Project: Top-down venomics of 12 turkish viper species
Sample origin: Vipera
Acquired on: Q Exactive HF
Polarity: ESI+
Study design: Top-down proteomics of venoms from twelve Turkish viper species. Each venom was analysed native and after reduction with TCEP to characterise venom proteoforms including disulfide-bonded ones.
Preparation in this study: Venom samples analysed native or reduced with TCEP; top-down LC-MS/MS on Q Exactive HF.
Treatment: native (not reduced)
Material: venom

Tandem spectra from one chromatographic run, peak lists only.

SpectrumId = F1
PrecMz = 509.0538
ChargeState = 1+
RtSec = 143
mass/charge,rel. int.
161.0122,17
179.0228,100
197.0333,25
219.0539,16
219.1061,27
219.1076,51
219.1101,17
247.0488,22
291.0386,21
335.0286,17

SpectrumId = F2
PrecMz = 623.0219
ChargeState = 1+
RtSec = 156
mass/charge,rel. int.
219.1162,28
219.1177,39
219.1198,26
273.9918,32
274.9882,98
292.9987,51
411.9870,18
412.9834,81
429.9977,17
430.9941,100

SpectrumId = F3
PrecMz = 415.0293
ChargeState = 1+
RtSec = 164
mass/charge,rel. int.
154.9951,16
169.0108,100
197.0058,11
215.0163,6
219.1080,7
240.0163,10
241.0126,41
293.0074,7
311.0180,19
355.0078,7

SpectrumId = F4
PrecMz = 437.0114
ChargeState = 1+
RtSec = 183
mass/charge,rel. int.
88.9787,16
132.9874,13
147.0030,11
156.9873,13
172.9993,13
236.9982,30
244.9841,51
261.9983,17
262.9946,100
437.0110,22

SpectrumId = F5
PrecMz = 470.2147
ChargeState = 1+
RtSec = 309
mass/charge,rel. int.
70.0658,11
112.0873,15
175.0868,9
219.1164,7
240.1456,22
251.1139,9
268.1405,100
269.1439,8
442.2198,8
470.2148,19

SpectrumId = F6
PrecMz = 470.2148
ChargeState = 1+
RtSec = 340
mass/charge,rel. int.
70.0658,12
112.0873,15
175.0867,8
209.0922,7
240.1456,28
251.1139,7
268.1404,100
269.1438,7
442.2198,9
470.2147,22

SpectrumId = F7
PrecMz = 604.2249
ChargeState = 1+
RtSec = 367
mass/charge,rel. int.
136.0758,100
137.0792,8
175.0715,7
182.0813,10
185.0558,24
193.0973,26
203.0664,6
242.0772,31
260.0878,8

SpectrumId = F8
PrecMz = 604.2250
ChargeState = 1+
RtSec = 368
mass/charge,rel. int.
136.0758,100
137.0791,4
175.0715,6
182.0813,10
185.0558,24
193.0973,28
197.0558,4
203.0663,6
242.0771,37
260.0878,9

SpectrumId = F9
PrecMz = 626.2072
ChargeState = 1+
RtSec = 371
mass/charge,rel. int.
174.0874,33
185.0534,23
219.1315,26
219.1330,36
219.1349,34
300.0802,48
348.1166,100
463.1435,81
511.1801,71
626.2068,77

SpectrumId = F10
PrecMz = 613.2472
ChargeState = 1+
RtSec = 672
mass/charge,rel. int.
120.0810,6
160.0346,100
173.0299,6
219.1062,5
219.1080,6
259.0455,12
346.1138,37
370.1251,13
596.2205,7
613.2471,88

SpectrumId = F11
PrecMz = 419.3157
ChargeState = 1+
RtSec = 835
mass/charge,rel. int.
57.0706,54
70.0658,30
71.0862,96
80.9485,39
85.1018,60
149.0235,69
219.0823,35
219.0837,100
219.0859,24
303.3296,32

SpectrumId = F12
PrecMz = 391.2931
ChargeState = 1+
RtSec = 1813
mass/charge,rel. int.
216.8270,13
216.8292,10
216.8308,5
216.8357,6
216.8370,10
216.8383,9
303.3304,7
345.2878,100
346.2912,17
391.2933,28

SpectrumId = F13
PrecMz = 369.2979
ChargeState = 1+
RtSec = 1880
mass/charge,rel. int.
91.0579,4
93.0372,9
116.0530,94
117.0564,5
134.0634,20
218.9819,5
285.0099,4
306.2793,5
369.2978,100

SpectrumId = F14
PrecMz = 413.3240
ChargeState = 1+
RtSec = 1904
mass/charge,rel. int.
74.0971,2
80.9484,2
90.9772,1
218.0932,1
218.0952,4
218.1263,2
218.1275,2
218.1288,1
303.3298,2
413.3237,100

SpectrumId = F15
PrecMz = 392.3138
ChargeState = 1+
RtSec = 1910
mass/charge,rel. int.
89.0603,3
219.0889,1
219.0905,2
250.1779,29
251.1813,3
264.1935,23
265.1970,2
392.3136,100

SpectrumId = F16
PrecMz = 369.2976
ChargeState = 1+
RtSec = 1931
mass/charge,rel. int.
75.0267,5
91.0579,8
93.0372,10
116.0529,100
117.0525,4
134.0634,23
219.0813,7
285.0097,4
369.2976,99

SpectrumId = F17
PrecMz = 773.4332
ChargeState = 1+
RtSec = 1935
mass/charge,rel. int.
217.1750,17
217.1771,12
217.1788,5
217.2095,5
217.2110,11
217.2122,13
217.2135,7
303.3306,8
693.4760,100
694.4793,35

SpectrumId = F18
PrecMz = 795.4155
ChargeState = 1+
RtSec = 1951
mass/charge,rel. int.
64.9781,4
74.0971,6
90.9772,3
129.9877,2
219.0739,8
219.0755,28
303.3305,8
601.1115,2
675.4655,6
795.4148,100

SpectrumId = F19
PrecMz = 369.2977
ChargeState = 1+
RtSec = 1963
mass/charge,rel. int.
93.0372,8
116.0530,100
117.0525,5
134.0634,26
219.0805,6
369.2977,79

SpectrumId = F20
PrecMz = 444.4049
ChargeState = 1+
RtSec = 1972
mass/charge,rel. int.
74.0971,100
91.0579,56
217.1123,44
217.1145,44
217.1161,19
217.1209,33
217.1221,35
217.1234,19
303.3296,25
359.0285,47

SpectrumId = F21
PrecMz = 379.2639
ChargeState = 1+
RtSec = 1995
mass/charge,rel. int.
74.0971,3
89.0603,3
217.9854,5
217.9875,18
217.9910,4
217.9926,9
217.9938,10
217.9951,6
303.3300,8
379.2640,100

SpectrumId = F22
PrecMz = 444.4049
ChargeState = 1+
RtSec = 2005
mass/charge,rel. int.
73.0475,15
74.0971,100
80.9485,11
89.0603,10
91.0579,63
167.0556,30
220.9728,9
303.3296,24
359.0286,39
427.3032,27

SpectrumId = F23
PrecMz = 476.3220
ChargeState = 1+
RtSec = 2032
mass/charge,rel. int.
74.0971,100
80.9484,8
89.0603,15
219.1017,18
219.1032,31
219.1057,9
280.9621,7
303.3303,13
338.9207,6
363.1716,7

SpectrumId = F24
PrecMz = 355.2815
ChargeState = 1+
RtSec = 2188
mass/charge,rel. int.
73.0475,17
90.9772,12
91.0579,71
217.1346,17
217.1367,7
217.1428,11
217.1441,8
285.0098,36
303.0204,6
355.2820,100

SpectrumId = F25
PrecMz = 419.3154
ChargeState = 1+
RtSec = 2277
mass/charge,rel. int.
57.0706,35
71.0862,100
85.1017,41
93.0371,10
149.0235,49
219.0879,14
219.0895,36
219.0913,16
219.1210,8
303.3295,16

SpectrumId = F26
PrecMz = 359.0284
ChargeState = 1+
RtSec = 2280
mass/charge,rel. int.
73.0474,27
91.0580,93
93.0548,41
219.0883,34
219.0900,100
219.0928,19
219.1212,26
287.0067,24
288.0061,30
303.3300,33

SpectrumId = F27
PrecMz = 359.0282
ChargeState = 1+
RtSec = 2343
mass/charge,rel. int.
73.0475,21
91.0579,100
92.0575,31
93.0548,35
219.0975,56
219.1271,16
219.1284,31
219.1297,31
287.0067,25
288.0062,34

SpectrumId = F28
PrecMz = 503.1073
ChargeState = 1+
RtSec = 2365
mass/charge,rel. int.
91.0579,47
149.0450,19
167.0556,66
219.1020,14
219.1042,24
219.1337,21
219.1350,14
299.0618,100
300.0614,18
344.9766,35
